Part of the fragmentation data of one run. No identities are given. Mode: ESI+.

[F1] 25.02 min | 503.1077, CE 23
[63.9869, 33] [163.9191, 34] [238.0745, 36]
[281.0502, 65] [299.0620, 100] [415.0368, 77]
[466.0569, 35]

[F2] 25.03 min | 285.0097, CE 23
[103.0293, 100] [151.8857, 94] [159.9760, 86]
[161.0798, 85]

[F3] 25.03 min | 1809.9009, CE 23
[173.7084, 95] [250.1561, 88] [264.8465, 82]
[328.4511, 80] [817.4357, 94] [866.5662, 79]
[1095.0944, 97] [1496.2797, 93] [1513.5594, 100]

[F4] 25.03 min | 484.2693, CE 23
[66.0582, 45] [76.8910, 42] [120.0130, 41]
[173.9640, 40] [182.1933, 40] [247.9503, 40]
[422.4687, 41] [463.8027, 43] [484.2733, 100]

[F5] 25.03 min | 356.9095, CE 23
[52.0660, 91] [193.9634, 86] [287.0070, 100]

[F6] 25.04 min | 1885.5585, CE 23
[157.6878, 94] [209.5279, 89] [215.3677, 83]
[222.9164, 89] [244.4313, 81] [267.2360, 84]
[268.0822, 81] [419.1832, 86] [542.3936, 81]
[568.2258, 95] [617.3048, 88] [1063.5844, 100]

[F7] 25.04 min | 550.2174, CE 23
[62.9245, 91] [125.8932, 89] [234.9654, 91]
[257.0417, 100] [412.6693, 89]

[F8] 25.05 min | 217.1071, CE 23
[95.0541, 20] [155.0702, 23] [161.2074, 20]
[183.9587, 22] [217.1081, 100]

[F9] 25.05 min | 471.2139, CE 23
[50.5248, 26] [57.6356, 22] [97.4727, 25]
[99.3537, 24] [104.4848, 22] [267.3574, 28]
[366.9243, 29] [471.2145, 100]

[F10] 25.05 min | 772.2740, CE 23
[187.9479, 87] [234.9024, 100] [398.8983, 84]
[428.6541, 92] [471.3670, 86] [477.0408, 84]
[527.4954, 87]

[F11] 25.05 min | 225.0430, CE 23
[75.9409, 25] [225.0433, 100]

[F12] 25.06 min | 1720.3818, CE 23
[155.8390, 74] [163.7537, 78] [205.4098, 71]
[277.3586, 88] [316.3685, 88] [329.8898, 85]
[395.9250, 84] [414.7567, 91] [901.7667, 89]
[950.8469, 84] [979.6527, 84] [1218.6865, 100]

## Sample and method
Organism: Homo sapiens
MS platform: Thermo Orbitrap Exploris 240
Run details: time: 72 hours post infection; material: cultured fibroblast cells; treatment: HCMV infection (TB40/E-GFP); strain: HFF-hTERT fibroblasts; chromatography: Reversed phase; Phenomenex Kinetex C18 (100 x 2.1mm,2.6um); sample source: Primary human fibroblast cells (HFF)
Data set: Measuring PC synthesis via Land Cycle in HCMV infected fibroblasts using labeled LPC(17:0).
